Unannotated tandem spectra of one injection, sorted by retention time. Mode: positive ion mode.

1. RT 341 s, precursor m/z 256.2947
'76.0743': 1 | '240.2360': 1 | '256.2980': 100

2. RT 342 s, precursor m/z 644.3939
'104.0792': 60 | '127.0769': 52 | '129.0717': 65 | '133.0811': 100 | '245.9108': 57 | '570.8089': 54 | '611.1816': 57 | '641.9219': 90 |
'642.3917': 97 | '642.4228': 86

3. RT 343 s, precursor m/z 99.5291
'79.0197': 32 | '88.0229': 100 | '97.0273': 75

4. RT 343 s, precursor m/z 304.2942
'91.0536': 100 | '185.1443': 17 | '211.0609': 24 | '212.2351': 61 | '213.2360': 53 | '273.2196': 19 | '302.2130': 24 | '302.2990': 15

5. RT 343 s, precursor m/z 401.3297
'147.0992': 4 | '149.0248': 5 | '193.0852': 3 | '282.2779': 100 | '283.2831': 13 | '284.3435': 4 | '292.8227': 3 | '327.9032': 5 |
'345.1721': 4 | '377.1827': 4

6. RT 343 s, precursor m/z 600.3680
'103.0754': 32 | '117.0900': 23 | '133.0813': 10 | '147.1061': 12 | '161.1173': 8 | '191.1270': 11 | '205.1427': 7 | '597.8846': 16 |
'598.3825': 13 | '600.3760': 100

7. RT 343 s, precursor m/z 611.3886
'89.0598': 25 | '101.0619': 40 | '103.0752': 34 | '117.0897': 100 | '131.0651': 24 | '133.0836': 33 | '147.0972': 36 | '161.1221': 30 |
'191.1323': 26 | '419.8383': 21

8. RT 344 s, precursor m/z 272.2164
'84.0914': 3 | '90.0548': 100 | '95.0849': 2 | '109.0985': 4 | '109.1143': 3 | '183.1780': 9 | '222.9334': 5 | '253.9118': 2 |
'254.2056': 4 | '270.3146': 30

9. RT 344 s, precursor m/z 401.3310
'191.1409': 10 | '252.1607': 10 | '281.2555': 24 | '282.2776': 100 | '283.2852': 17 | '304.1560': 10 | '341.2862': 8 | '393.2279': 15 |
'399.3199': 9 | '401.3324': 58

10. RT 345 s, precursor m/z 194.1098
'133.0970': 63 | '158.9681': 66 | '169.0253': 63 | '174.9737': 100 | '175.0223': 42 | '175.0918': 43 | '176.9783': 78 | '191.1729': 13

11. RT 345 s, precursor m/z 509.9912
'97.0636': 45 | '103.0765': 100 | '131.1025': 41 | '147.0989': 90 | '161.1143': 39 | '177.1146': 47 | '342.1918': 58 | '415.5006': 44 |
'441.4842': 41 | '498.4993': 88

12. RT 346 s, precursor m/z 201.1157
'86.0611': 100 | '142.0144': 69 | '154.1271': 40 | '160.0547': 32 | '163.1642': 11 | '178.0443': 96 | '178.1977': 59 | '181.1060': 44 |
'183.1612': 37 | '196.0505': 95

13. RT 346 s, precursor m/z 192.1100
'97.0525': 38 | '113.1347': 26 | '142.0200': 54 | '150.9315': 25 | '174.9674': 26 | '178.0361': 100 | '183.1740': 11 | '184.1730': 7 |
'185.0166': 38 | '190.1086': 59

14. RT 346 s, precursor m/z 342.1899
'210.9042': 5 | '240.2311': 5 | '252.1604': 6 | '270.1715': 22 | '282.2760': 5 | '288.1812': 35 | '289.1833': 7 | '290.1873': 6 |
'324.1863': 16 | '342.1930': 100

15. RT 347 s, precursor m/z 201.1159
'85.0642': 19 | '129.1032': 19 | '142.0150': 45 | '147.0042': 31 | '164.0168': 24 | '176.0173': 22 | '178.0376': 37 | '181.1040': 26 |
'185.1869': 18 | '196.0488': 100

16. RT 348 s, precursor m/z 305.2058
'103.0717': 76 | '157.0972': 72 | '193.0550': 57 | '219.0502': 72 | '252.1651': 58 | '258.0281': 100 | '270.1802': 80 | '270.2874': 53 |
'286.2394': 58 | '303.2429': 64

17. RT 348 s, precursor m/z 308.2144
'85.0992': 35 | '243.9112': 31 | '254.0731': 9 | '270.1060': 10 | '273.1891': 32 | '276.9977': 31 | '297.2964': 67 | '297.6959': 50 |
'306.1608': 100 | '306.3122': 62

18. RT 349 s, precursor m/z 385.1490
'241.1483': 19 | '243.1620': 23 | '261.1708': 12 | '269.1810': 17 | '279.1837': 11 | '287.1904': 54 | '305.2004': 19 | '349.1357': 15 |
'367.1414': 91 | '385.1532': 100

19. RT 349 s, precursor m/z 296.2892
'173.1306': 2 | '178.9709': 1 | '202.1156': 1 | '212.9219': 2 | '213.1051': 2 | '238.1166': 2 | '239.2359': 1 | '259.2090': 2 |
'279.2293': 5 | '296.2927': 100

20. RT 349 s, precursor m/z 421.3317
'126.0534': 19 | '128.1577': 13 | '296.2925': 36 | '303.1612': 10 | '318.2771': 54 | '319.2833': 18 | '363.3333': 100 | '364.3368': 38 |
'405.1699': 13 | '419.2679': 10

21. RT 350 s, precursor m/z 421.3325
'126.0518': 4 | '222.9722': 2 | '296.2897': 9 | '318.2743': 12 | '355.1550': 5 | '363.3331': 18 | '364.3337': 3 | '405.1544': 5 |
'411.2787': 2 | '421.3381': 100

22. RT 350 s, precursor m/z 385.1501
'241.1433': 6 | '243.1620': 23 | '287.1910': 29 | '303.1585': 12 | '305.1998': 15 | '349.1342': 15 | '367.1469': 85 | '368.1465': 8 |
'383.2497': 10 | '385.1534': 100

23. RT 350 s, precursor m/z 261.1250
'215.8932': 5 | '219.1652': 6 | '228.1620': 27 | '234.9090': 2 | '237.1646': 8 | '261.1286': 100

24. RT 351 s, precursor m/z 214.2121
'124.0745': 7 | '190.9687': 13 | '214.2148': 100

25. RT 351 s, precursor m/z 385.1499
'225.1501': 13 | '243.1649': 19 | '259.1574': 11 | '261.1714': 32 | '269.1757': 26 | '287.1884': 69 | '305.1981': 34 | '350.1456': 14 |
'367.1453': 100 | '368.1501': 26

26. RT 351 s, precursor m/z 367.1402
'241.1444': 12 | '243.1581': 29 | '259.1577': 30 | '261.1757': 16 | '269.1722': 11 | '277.1723': 14 | '279.1793': 12 | '287.1934': 50 |
'305.2003': 38 | '367.1439': 100

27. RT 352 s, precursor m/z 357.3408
'130.0510': 14 | '148.0575': 4 | '282.2785': 4 | '289.9232': 3 | '296.2936': 100 | '297.2947': 18 | '298.2956': 5 | '315.1482': 5 |
'337.8661': 3 | '355.1511': 8

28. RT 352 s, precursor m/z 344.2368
'86.1155': 26 | '96.0869': 20 | '133.0876': 20 | '265.1424': 23 | '296.2891': 33 | '297.2914': 43 | '311.3533': 20 | '322.7591': 29 |
'331.0239': 20 | '342.3524': 100

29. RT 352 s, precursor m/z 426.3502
'89.0612': 22 | '109.1110': 25 | '125.0780': 17 | '173.0920': 19 | '219.0490': 18 | '254.8743': 21 | '307.2627': 100 | '334.3573': 18 |
'360.3681': 22 | '398.0715': 18

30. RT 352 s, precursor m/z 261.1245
'134.0545': 45 | '155.0205': 34 | '160.0269': 33 | '163.1601': 51 | '191.0564': 37 | '204.0129': 58 | '217.0205': 44 | '219.1543': 100 |
'241.1393': 35

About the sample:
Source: Homo sapiens
Acquired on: maXis
Preparation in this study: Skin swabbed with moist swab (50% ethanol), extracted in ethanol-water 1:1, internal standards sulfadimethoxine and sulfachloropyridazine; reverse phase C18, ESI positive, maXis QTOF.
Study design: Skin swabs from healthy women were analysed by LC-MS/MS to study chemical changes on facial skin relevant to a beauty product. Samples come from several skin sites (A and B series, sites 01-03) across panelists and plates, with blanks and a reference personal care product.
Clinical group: healthy
Method: C18 reverse phase, ESI positive, maXis
Extract: ethanol-water 1:1
Material: facial skin swab
Data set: Shiseido skin samples
Repository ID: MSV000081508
